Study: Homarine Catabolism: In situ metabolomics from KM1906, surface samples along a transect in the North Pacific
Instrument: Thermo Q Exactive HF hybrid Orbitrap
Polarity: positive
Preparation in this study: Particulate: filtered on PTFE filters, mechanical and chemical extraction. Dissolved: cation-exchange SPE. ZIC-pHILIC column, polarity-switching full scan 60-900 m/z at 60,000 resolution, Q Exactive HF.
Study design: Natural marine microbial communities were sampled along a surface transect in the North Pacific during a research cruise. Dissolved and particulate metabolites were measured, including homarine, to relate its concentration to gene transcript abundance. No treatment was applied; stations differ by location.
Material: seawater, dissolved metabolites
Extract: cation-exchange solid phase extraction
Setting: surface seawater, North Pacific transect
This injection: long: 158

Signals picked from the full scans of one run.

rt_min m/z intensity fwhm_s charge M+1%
9.26 278.995 2.2e4 13 - -
9.26 142.004 2.1e4 38 - -
9.26 422.870 2.0e4 17 - -
9.26 130.134 1.8e4 21 - -
9.26 288.290 1.8e4 14 - -
9.26 353.906 1.7e4 7 - -
9.28 78.956 3.5e4 37 - -
9.28 168.066 2.4e4 15 - -
9.28 232.061 1.8e4 21 - -
9.28 124.100 1.8e4 5 - -
9.29 315.921 3.8e4 30 - -
9.29 294.973 2.7e4 42 - -
9.29 299.943 2.0e4 14 - -
9.29 357.098 1.9e4 11 - -
9.29 304.900 1.8e4 20 - -
9.31 144.928 9.5e4 35 - -
9.31 234.918 7.4e4 28 - -
9.31 202.922 5.7e4 33 - -
9.31 268.893 2.6e4 29 - -
9.31 205.947 2.5e4 17 - -
9.31 187.126 2.5e4 20 - -
9.31 186.944 2.3e4 33 - -
9.31 402.884 2.1e4 44 - -
9.31 395.920 2.1e4 25 - -
9.31 430.025 1.8e4 8 - -
9.31 69.045 1.8e4 14 - -
9.32 356.881 6.7e4 28 - -
9.32 234.134 5.3e4 21 - -
9.32 329.058 2.1e4 10 - -
9.32 153.091 1.7e4 6 - -
9.32 147.081 1.7e4 5 - -
9.35 421.172 1.7e4 14 - -
9.37 186.113 2.2e4 18 - -
9.37 116.002 1.9e4 30 - -
9.38 256.264 5.1e4 155 - -
9.38 252.144 4.0e4 23 - -
9.38 217.118 2.8e4 25 - -
9.38 148.039 2.0e4 27 - -
9.40 113.043 1.0e5 15 - -
9.40 107.061 3.5e4 16 - -
9.40 91.051 2.3e4 23 - -
9.40 241.003 2.3e4 31 - -
9.40 125.082 2.0e4 9 - -
9.40 114.067 1.9e4 12 - -
9.40 416.216 1.9e4 14 - -
9.40 120.941 1.8e4 7 - -
9.40 98.061 1.8e4 31 - -
9.40 452.881 1.7e4 24 - -
9.41 146.081 1.1e5 18 - -
9.41 212.074 1.0e5 28 - -
9.41 97.040 8.8e4 16 - -
9.41 96.045 7.8e4 20 - -
9.41 96.056 7.6e4 8 - -
9.41 85.051 7.4e4 6 - -
9.41 69.045 5.2e4 6 - -
9.41 123.055 4.8e4 9 - -
9.41 86.097 3.9e4 13 - -
9.41 113.046 3.1e4 7 - -
9.41 135.055 3.0e4 11 - -
9.41 70.041 2.9e4 12 - -
9.41 106.066 2.7e4 8 - -
9.41 261.144 2.6e4 38 - -
9.41 227.621 2.4e4 41 - -
9.41 122.072 2.2e4 21 - -
9.41 384.358 2.0e4 14 - -
9.41 198.128 1.8e4 12 - -
9.43 210.058 7.3e4 22 - -
9.43 120.056 5.4e4 12 - -
9.43 84.056 4.2e4 8 - -
9.43 124.040 3.7e4 17 - -
9.43 219.047 3.3e4 9 - -
9.43 115.051 2.5e4 54 - -
9.43 157.170 2.0e4 23 - -
9.43 110.060 2.0e4 7 - -
9.43 128.082 1.9e4 14 - -
9.45 158.118 6.5e4 42 - -
9.45 294.032 5.0e4 27 - -
9.45 177.058 3.4e4 13 - -
9.45 458.847 2.5e4 27 - -
9.45 148.112 2.4e4 32 - -
9.45 116.053 2.2e4 11 - -
9.45 73.040 2.0e4 17 - -
9.45 277.098 1.8e4 17 - -
9.45 164.971 1.7e4 16 - -
9.45 122.060 1.7e4 10 - -
9.45 96.033 1.7e4 28 - -
9.46 198.862 5.2e4 20 - -
9.46 165.055 3.4e4 13 - -
9.46 205.993 3.3e4 20 - -
9.46 132.077 2.7e4 50 - -
9.46 84.081 2.5e4 14 - -
9.46 369.135 2.4e4 14 - -
9.46 155.118 2.3e4 29 - -
9.46 311.905 2.0e4 6 - -
9.46 115.087 1.9e4 24 - -
9.48 184.061 3.7e4 21 - -
9.48 117.103 2.2e4 64 - -
9.48 357.099 1.9e4 11 - -
9.48 128.107 1.8e4 16 - -
9.48 198.149 1.7e4 18 - -
9.48 244.061 1.7e4 15 - -
9.48 126.066 1.7e4 20 - -
9.49 226.045 2.4e4 11 - -
9.49 192.123 2.4e4 45 - -
9.49 289.176 2.1e4 41 - -
9.49 115.958 1.9e4 12 - -
9.49 396.395 1.8e4 12 - -
9.51 170.092 9.7e4 17 - -
9.51 244.118 5.4e4 105 - -
9.51 148.035 5.0e4 78 - -
9.51 140.904 4.5e4 20 - -
9.51 216.095 4.2e4 76 - -
9.51 189.123 4.2e4 17 - -
9.51 230.085 3.1e4 33 - -
9.51 231.875 2.9e4 19 - -
9.51 233.872 2.7e4 18 - -
9.51 160.023 2.6e4 52 - -
9.51 340.348 2.5e4 21 - -
9.51 182.033 2.3e4 21 - -
9.51 108.081 2.3e4 101 - -
9.51 101.080 2.3e4 20 - -
9.51 536.166 2.2e4 39 - -
9.51 198.918 1.7e4 22 - -
9.51 72.045 1.7e4 13 - -
9.52 138.055 7.0e4 30 - -
9.52 196.865 4.8e4 19 - -
9.52 98.985 2.8e4 69 - -
9.52 200.008 2.2e4 17 - -
9.52 123.044 2.2e4 14 - -
9.52 307.129 1.7e4 8 - -
9.54 292.036 1.0e5 29 - -
9.54 198.011 6.3e4 20 - -
9.54 96.922 5.5e4 20 - -
9.54 136.076 4.9e4 18 - -
9.54 207.040 4.9e4 19 - -
9.54 314.779 2.1e4 7 - -
9.54 407.953 2.0e4 19 - -
9.54 213.160 2.0e4 10 - -
9.54 219.941 1.8e4 13 - -
9.55 138.907 6.9e4 20 - -
9.55 349.994 4.8e4 21 - -
9.55 121.975 4.2e4 20 - -
9.55 409.950 2.3e4 20 - -
9.55 476.857 1.8e4 12 - -
9.55 230.065 1.7e4 9 - -
9.57 190.144 9.3e4 19 - -
9.57 141.074 6.6e4 17 - -
9.57 156.984 5.0e4 20 - -
9.57 198.185 1.9e4 26 - -
9.57 142.080 1.8e4 10 - -
9.57 68.050 1.7e4 16 - -
9.58 181.011 7.5e4 12 - -
9.58 97.084 7.0e4 15 - -
9.58 176.139 4.8e4 14 - -
9.58 133.099 4.5e4 16 - -
9.58 256.821 3.7e4 17 - -
9.58 214.943 3.6e4 20 - -
9.58 351.991 3.5e4 23 - -
9.58 136.062 3.1e4 32 - -
9.58 254.824 2.8e4 16 - -
9.58 92.071 2.1e4 48 - -
9.58 222.950 1.9e4 19 - -
9.58 304.248 1.8e4 14 - -
9.58 275.104 1.8e4 7 - -
9.60 124.100 2.8e4 6 - -
9.60 142.086 2.0e4 11 - -
9.63 102.128 1.2e5 192 - -
9.63 520.355 2.1e4 20 - -
9.63 173.916 2.1e4 18 - -
9.63 118.089 1.8e4 6 - -
9.65 89.035 1.0e5 18 - -
9.65 191.040 6.1e4 17 - -
9.65 153.091 2.3e4 26 - -
9.65 124.041 2.1e4 12 - -
9.65 116.053 2.0e4 20 - -
9.65 122.072 1.7e4 15 - -
9.66 169.058 6.6e4 20 - -
9.66 129.077 2.4e4 57 - -
9.66 134.109 2.1e4 17 - -
9.66 232.061 2.0e4 12 - -
9.66 411.056 1.9e4 15 - -
9.66 247.129 1.9e4 12 - -
9.68 160.097 5.4e4 23 - -
9.68 151.062 4.6e4 17 - -
9.68 151.042 3.6e4 14 - -
9.68 311.905 2.8e4 14 - -
9.68 143.107 1.7e4 7 - -
9.69 276.895 4.5e4 20 - -
9.71 187.144 3.1e4 15 - -
9.72 147.997 4.3e4 15 - -
9.74 221.922 2.2e4 15 - -
9.74 107.061 2.1e4 6 - -
9.74 196.976 2.1e4 26 - -
9.74 186.197 1.7e4 12 - -
9.75 414.839 2.2e4 7 - -
9.75 101.060 2.2e4 15 - -
9.75 133.061 2.1e4 16 - -
9.75 117.066 2.0e4 45 - -
9.77 304.248 2.5e4 8 - -
9.77 155.950 2.4e4 27 - -
9.77 396.395 2.0e4 16 - -
9.77 208.118 1.9e4 19 - -
9.77 115.050 1.7e4 10 - -
9.79 226.107 3.5e4 56 - -
9.79 235.008 2.9e4 12 - -
9.79 552.871 2.1e4 56 - -
9.79 198.113 1.8e4 8 - -
9.79 97.065 1.7e4 12 - -
9.80 150.027 3.1e4 96 - -
9.80 146.064 3.1e4 14 - -
9.80 354.994 2.7e4 39 - -
9.82 63.064 3.9e4 17 - -
9.82 226.053 3.5e4 17 - -
9.82 120.941 3.1e4 16 - -
9.82 336.862 2.8e4 32 - -
9.82 66.035 2.1e4 76 - -
9.82 187.126 2.1e4 8 - -
9.82 314.147 1.7e4 14 - -
9.83 136.047 1.2e5 15 - -
9.83 199.054 2.8e4 32 - -
9.85 63.027 5.8e4 13 - -
9.85 208.935 4.4e4 28 - -
9.85 137.082 2.9e4 32 - -
9.85 180.087 2.7e4 14 - -
9.85 151.097 2.0e4 29 - -
9.85 105.068 1.7e4 10 - -
9.86 178.107 9.2e4 21 - -
9.86 60.058 4.5e4 131 - -
9.86 109.102 2.9e4 30 - -
9.86 402.884 1.9e4 10 - -
9.88 145.097 2.9e4 28 - -
9.88 224.113 2.8e4 26 - -
9.88 214.984 2.7e4 16 - -
9.88 90.056 2.5e4 27 - -
9.88 198.185 2.5e4 5 - -
9.88 273.145 2.5e4 8 - -
9.88 288.290 2.0e4 25 - -
9.89 131.073 4.5e4 15 - -
9.89 230.916 3.4e4 56 - -
9.89 77.039 3.2e4 50 - -
9.89 191.074 3.0e4 16 - -
9.89 223.960 2.0e4 9 - -
9.91 271.129 9.2e4 16 - -
9.91 378.862 5.4e4 43 - -
9.91 227.616 4.2e4 25 - -
9.91 256.059 3.5e4 41 - -
9.91 109.076 2.1e4 31 - -
9.91 277.098 2.0e4 12 - -
9.91 384.359 1.8e4 8 - -
9.91 141.955 1.8e4 6 - -
9.92 173.092 4.3e4 21 - -
9.92 212.033 4.3e4 45 - -
9.92 338.870 4.1e4 16 - -
9.92 199.169 3.9e4 18 - -
9.92 188.027 3.5e4 43 - -
9.92 178.986 3.3e4 28 - -
9.92 382.130 3.0e4 56 - -
9.92 187.126 2.7e4 11 - -
9.92 298.909 2.2e4 6 - -
9.92 123.117 2.1e4 93 - -
9.92 73.085 2.1e4 19 - -
9.92 157.170 1.8e4 11 - -
9.94 101.071 7.7e4 23 - -
9.94 124.041 3.7e4 20 - -
9.94 213.093 2.2e4 60 - -
9.94 268.249 2.2e4 7 - -
9.96 107.967 4.8e4 88 - -
9.96 166.975 2.9e4 18 - -
9.96 179.064 2.3e4 12 - -
9.97 279.903 4.5e4 16 - -
9.97 188.128 2.3e4 25 - -
9.99 175.108 5.4e4 16 - -
9.99 88.040 4.1e4 17 - -
9.99 107.086 3.1e4 40 - -
9.99 117.103 2.9e4 25 - -
9.99 129.446 2.6e4 15 - -
9.99 113.071 2.6e4 61 - -
9.99 315.301 2.5e4 5 - -
10.00 84.058 3.5e4 23 - -
10.00 166.050 2.7e4 7 - -
10.00 357.099 1.9e4 21 - -
10.00 145.985 1.8e4 11 - -
10.02 127.087 2.3e4 8 - -
10.02 114.067 2.3e4 26 - -
10.02 290.035 2.2e4 63 - -
10.03 144.102 3.4e4 20 - -
10.03 142.004 2.1e4 50 - -
10.03 117.066 2.1e4 46 - -
10.05 183.161 2.7e4 5 - -
10.06 340.123 4.7e4 16 - -
10.06 239.026 4.6e4 17 - -
10.06 171.138 4.5e4 6 - -
10.06 291.069 3.8e4 23 - -
10.06 274.910 3.1e4 10 - -
10.06 256.165 2.1e4 63 - -
10.06 117.139 1.9e4 15 - -
10.06 339.127 1.9e4 7 - -
10.08 253.028 5.3e4 15 - -
10.08 257.037 4.4e4 15 - -
10.08 329.280 2.7e4 30 - -
10.08 536.165 2.5e4 70 - -
10.08 228.123 2.1e4 11 - -
10.09 149.027 5.5e4 14 - -
10.09 262.145 3.9e4 14 - -
10.09 162.984 3.6e4 23 - -
10.09 227.611 3.0e4 19 - -
10.09 195.088 2.3e4 29 - -
10.09 153.091 2.0e4 10 - -
10.11 319.000 2.5e4 15 - -
10.11 304.248 1.9e4 5 - -
10.12 205.068 8.2e4 17 - -
10.12 248.046 3.0e4 8 - -
10.12 296.918 2.2e4 8 - -
10.12 207.028 2.0e4 8 - -
10.12 97.065 2.0e4 63 - -
10.12 131.082 1.7e4 9 - -
10.14 210.017 5.2e4 11 - -
10.14 102.055 3.3e4 17 - -
10.14 196.060 3.2e4 15 - -
10.14 360.181 2.5e4 30 - -
10.14 178.123 2.5e4 32 - -
10.14 214.984 2.3e4 10 - -
10.14 110.060 1.7e4 13 - -
10.15 165.027 1.1e5 12 - -
10.15 141.113 7.5e4 134 - -
10.15 196.080 2.7e4 21 - -
10.15 174.113 2.6e4 23 - -
10.15 187.009 2.4e4 9 - -
10.15 334.090 2.2e4 27 - -
10.15 243.109 2.2e4 14 - -
10.15 116.053 1.9e4 24 - -
10.15 153.077 1.8e4 18 - -
10.15 140.107 1.8e4 19 - -
10.15 198.113 1.8e4 7 - -
10.15 151.112 1.7e4 11 - -
10.17 420.332 2.0e4 8 - -
10.17 130.134 1.7e4 48 - -
10.17 340.348 1.7e4 13 - -
10.18 147.113 3.1e4 18 - -
10.18 127.087 2.2e4 44 - -
10.20 356.880 1.0e5 118 - -
10.20 395.920 2.0e4 23 - -
10.20 222.950 2.0e4 14 - -
10.20 186.197 1.9e4 12 - -
10.20 384.358 1.8e4 22 - -
10.20 245.113 1.7e4 18 - -
10.23 105.068 1.7e4 15 - -
10.25 154.050 4.2e4 14 - -
10.25 261.144 2.2e4 31 - -
10.28 149.063 3.2e4 16 - -
10.28 76.076 1.7e4 6 - -
10.30 134.019 2.9e4 18 - -
10.30 297.973 2.3e4 18 - -
10.30 161.092 2.0e4 19 - -
10.30 456.883 1.9e4 23 - -
10.30 253.005 1.8e4 15 - -
10.30 210.930 1.7e4 13 - -
10.31 159.076 6.1e4 17 - -
10.31 126.053 3.9e4 47 - -
10.31 226.035 1.7e4 16 - -
10.33 266.160 4.3e4 16 - -
10.33 220.925 2.1e4 20 - -
10.34 203.103 3.5e4 37 - -
10.34 189.123 2.4e4 35 - -
10.34 315.984 2.0e4 15 - -
10.34 194.103 1.7e4 19 - -
10.36 204.053 1.1e5 93 - -
10.36 329.134 1.1e5 16 1 20
10.36 258.916 2.0e4 15 - -
10.36 224.071 1.9e4 31 - -
10.38 169.058 2.5e4 15 - -
10.38 196.975 1.9e4 21 - -
10.39 162.076 8.3e4 20 - -
10.39 299.067 1.8e4 6 - -
10.39 317.018 1.7e4 14 - -
10.41 129.957 2.0e4 78 - -
10.41 153.091 1.8e4 16 - -
10.42 132.066 5.6e4 15 - -
10.42 73.085 1.8e4 44 - -
10.42 266.101 1.7e4 28 - -
10.44 191.040 5.3e4 14 - -
10.44 96.056 5.1e4 19 - -
10.44 289.139 4.5e4 15 - -
10.44 137.057 4.0e4 4 - -
10.44 69.045 3.5e4 21 - -
10.44 86.097 3.0e4 17 - -
10.44 164.981 2.0e4 23 - -
10.44 106.053 1.8e4 44 - -
10.44 367.072 1.7e4 12 - -
10.46 113.046 1.9e4 13 - -
10.46 151.112 1.7e4 28 - -
10.47 99.056 8.3e4 125 - -
10.47 216.097 5.0e4 14 - -
10.47 85.051 3.7e4 13 - -
10.47 164.092 2.5e4 20 - -
10.47 152.128 2.1e4 17 - -
10.47 369.135 2.0e4 52 - -
10.47 186.197 1.7e4 33 - -
10.47 154.086 1.7e4 14 - -
10.47 155.107 1.7e4 62 - -
